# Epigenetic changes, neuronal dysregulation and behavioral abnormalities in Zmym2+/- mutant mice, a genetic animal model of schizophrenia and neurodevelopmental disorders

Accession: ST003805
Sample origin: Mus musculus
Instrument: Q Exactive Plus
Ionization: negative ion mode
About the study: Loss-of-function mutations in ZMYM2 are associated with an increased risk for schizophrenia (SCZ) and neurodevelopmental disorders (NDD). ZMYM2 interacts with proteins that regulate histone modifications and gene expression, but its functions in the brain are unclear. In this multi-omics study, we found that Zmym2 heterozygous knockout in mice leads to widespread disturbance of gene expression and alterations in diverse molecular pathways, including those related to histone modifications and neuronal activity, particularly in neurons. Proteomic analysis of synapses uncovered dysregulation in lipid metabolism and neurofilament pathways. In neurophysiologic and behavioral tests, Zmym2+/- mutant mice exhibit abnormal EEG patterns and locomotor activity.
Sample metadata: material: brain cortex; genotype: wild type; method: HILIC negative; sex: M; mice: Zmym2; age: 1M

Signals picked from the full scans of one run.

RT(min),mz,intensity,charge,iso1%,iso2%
7.75,121.030,2.4e5,-,-,-
7.76,78.959,4.8e5,-,-,-
7.76,112.052,4.6e5,-,-,-
7.77,76.970,1.3e6,-,-,-
7.77,292.892,3.5e5,-,-,-
7.77,96.960,1.3e5,-,-,-
7.77,155.947,7.9e5,-,-,-
7.77,123.992,1.7e5,-,-,-
7.77,234.922,1.6e5,-,-,-
7.78,89.025,1.2e6,-,-,-
7.79,141.017,7.7e5,-,-,-
7.79,174.041,3.0e5,-,-,-
7.80,94.981,1.4e6,-,-,-
7.80,124.999,1.5e5,-,-,-
7.80,96.976,2.2e5,-,-,-
7.80,130.088,1.7e5,-,-,-
7.80,73.030,3.3e5,-,-,-
7.82,233.925,2.4e5,-,-,-
7.83,122.976,6.4e5,-,-,-
7.83,121.030,2.1e5,-,-,-
7.83,146.966,1.5e5,-,-,-
7.84,124.999,1.5e5,-,-,-
7.84,76.970,1.3e6,-,-,-
7.86,89.025,1.3e6,-,-,-
7.86,142.999,1.9e5,1,11,-
7.87,76.970,1.3e6,-,-,-
7.87,112.052,5.5e5,-,-,-
7.87,123.992,1.4e5,-,-,-
7.87,156.991,1.4e6,-,-,-
7.88,133.014,3.5e5,-,-,-
7.88,121.030,2.4e5,-,-,-
7.88,130.088,1.9e5,-,-,-
7.89,122.976,6.1e5,-,-,-
7.89,88.988,4.3e5,-,-,-
7.89,130.087,1.8e5,-,-,-
7.90,122.976,6.1e5,-,-,-
7.90,121.030,2.9e5,-,-,-
7.90,124.999,1.3e5,-,-,-
7.91,76.970,1.2e6,-,-,-
7.91,73.030,3.0e5,-,-,-
7.91,88.988,8.3e5,-,-,-
7.91,112.052,6.1e5,-,-,-
7.91,133.014,4.0e5,-,-,-
7.92,306.077,2.1e5,1,10,-
7.92,272.870,1.6e5,-,-,-
7.92,89.025,1.3e6,-,-,-
7.93,424.050,2.9e5,1,17,10
7.94,94.981,1.3e6,-,-,-
7.94,88.988,1.3e6,-,-,-
7.94,122.976,6.5e5,-,-,-
7.95,133.014,4.2e5,-,-,-
7.96,178.973,1.7e5,-,-,-
7.96,89.024,1.2e6,-,-,-
7.96,99.009,1.3e5,-,-,-
7.97,122.976,8.0e5,-,-,-
7.97,138.971,2.6e5,-,-,-
7.97,73.030,2.9e5,-,-,-
7.99,232.903,1.2e6,-,-,-
7.99,122.976,8.7e5,-,-,-
7.99,175.947,4.0e5,-,-,-
7.99,172.992,3.8e5,1,8,-
7.99,330.880,3.2e5,-,-,-
7.99,291.031,1.9e5,-,-,-
7.99,229.012,1.3e5,-,-,-
7.99,168.991,1.5e6,-,-,-
7.99,236.903,9.5e5,-,-,-
7.99,158.926,8.6e5,-,-,-
7.99,156.937,3.4e5,-,-,-
7.99,216.929,2.8e5,-,-,-
7.99,80.963,2.3e5,-,-,-
7.99,368.836,2.2e5,-,-,-
7.99,155.002,1.9e5,-,-,-
7.99,313.891,1.7e5,-,-,-
7.99,373.858,1.3e5,-,-,-
8.00,89.024,1.4e6,-,-,-
8.00,130.088,1.9e5,-,-,-
8.01,128.035,4.4e5,-,-,-
8.01,174.041,3.8e5,-,-,-
8.01,254.914,3.3e5,-,-,-
8.01,73.030,2.6e5,-,-,-
8.01,314.881,2.6e5,-,-,-
8.01,324.946,1.9e5,-,-,-
8.01,140.987,1.3e5,-,-,-
8.01,294.881,1.3e6,-,-,-
8.01,312.892,1.1e6,-,-,-
8.01,252.925,7.7e5,-,-,-
8.01,372.859,6.0e5,-,-,-
8.01,235.914,4.8e5,1,21,-
8.01,178.885,4.3e5,-,-,-
8.01,196.895,3.8e5,-,-,-
8.01,296.870,3.7e5,-,-,-
8.01,214.892,3.2e5,-,-,-
8.01,236.911,2.9e5,-,-,-
8.01,79.957,1.8e5,-,-,-
8.01,182.046,1.7e5,-,-,-
8.01,476.094,1.7e5,-,-,-
8.01,295.881,1.7e5,1,17,-
8.01,432.825,1.7e5,1,23,-
8.01,374.846,1.2e5,-,-,-
8.02,390.869,1.8e5,-,-,-
8.02,359.110,1.9e5,1,17,-
8.02,275.089,1.3e5,-,-,-
8.02,296.878,1.3e5,-,-,-
8.03,98.974,2.2e5,-,-,-
8.03,122.976,7.5e5,-,-,-
8.03,176.944,2.6e5,-,-,-
8.03,223.987,1.6e5,-,-,-
8.03,99.009,1.4e5,-,-,-
8.03,198.918,1.3e5,-,-,-
8.04,96.973,1.7e5,-,-,-
8.04,128.035,8.5e5,-,-,-
8.04,243.063,1.8e5,-,-,-
8.05,132.030,1.8e5,-,-,-
8.05,229.047,3.6e5,-,-,-
8.05,96.976,1.5e5,-,-,-
8.06,76.970,1.0e6,-,-,-
8.07,247.058,2.0e5,-,-,-
8.07,128.035,1.3e6,-,-,-
8.07,121.030,2.6e5,-,-,-
8.08,122.976,6.3e5,-,-,-
8.08,115.004,4.5e5,-,-,-
8.09,73.030,2.7e5,-,-,-
8.09,89.024,1.5e6,-,-,-
8.11,317.100,1.3e5,-,-,-
8.11,94.981,1.4e6,-,-,-
8.11,76.970,1.3e6,-,-,-
8.12,287.078,2.6e5,-,-,-
8.13,123.992,1.4e5,-,-,-
8.13,129.039,1.3e5,-,-,-
8.14,73.030,3.0e5,-,-,-
8.14,241.083,1.8e5,-,-,-
8.14,102.056,1.6e5,-,-,-
8.14,174.041,1.5e5,-,-,-
8.15,146.046,1.5e6,-,-,-
8.15,182.046,6.8e5,-,-,-
8.15,96.009,5.1e5,-,-,-
8.15,226.036,4.8e5,1,11,-
8.15,121.030,3.0e5,-,-,-
8.16,155.046,1.3e5,-,-,-
8.16,341.040,3.6e5,1,11,8
8.16,76.970,1.4e6,-,-,-
8.16,89.024,1.2e6,-,-,-
8.17,194.906,9.6e5,-,-,-
8.17,122.976,6.2e5,-,-,-
8.17,272.884,2.7e5,-,-,-
8.17,136.937,1.3e5,-,-,-
8.19,89.024,1.2e6,-,-,-
8.19,195.906,1.5e5,1,11,-
8.19,122.976,5.7e5,-,-,-
8.21,293.045,1.6e5,-,-,-
8.22,89.024,1.2e6,-,-,-
8.22,73.030,2.8e5,-,-,-
8.22,271.058,1.8e5,1,11,-
8.23,116.929,5.5e5,-,-,-
8.23,99.009,1.4e5,-,-,-
8.23,228.052,1.3e5,-,-,-
8.23,123.992,1.3e5,-,-,-
8.23,136.937,1.3e5,-,-,-
8.24,76.970,1.3e6,-,-,-
8.24,96.960,1.5e5,-,-,-
8.26,122.976,6.8e5,-,-,-
8.26,73.030,3.0e5,-,-,-
8.27,73.030,3.0e5,-,-,-
8.28,76.970,1.4e6,-,-,-
8.28,89.024,1.3e6,-,-,-
8.28,130.087,1.9e5,-,-,-
8.28,96.976,2.0e5,-,-,-
8.30,76.970,1.3e6,-,-,-
8.30,112.052,5.0e5,-,-,-
8.31,155.947,9.4e5,-,-,-
8.31,123.991,1.3e5,-,-,-
8.32,122.976,6.3e5,-,-,-
8.33,173.958,1.3e6,-,-,-
8.33,73.030,3.0e5,-,-,-
8.33,76.970,1.4e6,-,-,-
8.34,94.981,1.4e6,-,-,-
8.35,96.976,1.9e5,-,-,-
8.35,142.999,1.4e5,-,-,-
8.35,99.009,1.3e5,-,-,-
8.37,130.087,1.6e5,-,-,-
8.39,76.970,1.4e6,-,-,-
8.39,155.947,1.1e6,-,-,-
8.40,122.976,5.3e5,-,-,-
8.40,73.030,2.7e5,-,-,-
8.41,94.981,1.4e6,-,-,-
8.41,353.005,4.4e5,1,7,-
8.41,141.017,5.4e5,-,-,-
8.42,136.937,1.6e5,-,-,-
8.42,99.009,1.3e5,-,-,-
8.42,155.947,1.1e6,-,-,-
8.42,73.030,3.2e5,-,-,-
8.43,123.992,1.3e5,-,-,-
8.44,94.981,1.5e6,-,-,-
8.44,112.052,5.0e5,-,-,-
8.47,89.024,1.3e6,-,-,-
8.47,130.087,1.7e5,1,12,-
8.49,155.947,1.1e6,-,-,-
8.49,141.017,5.4e5,-,-,-
8.50,76.970,1.4e6,-,-,-
8.50,347.041,2.6e5,1,12,-
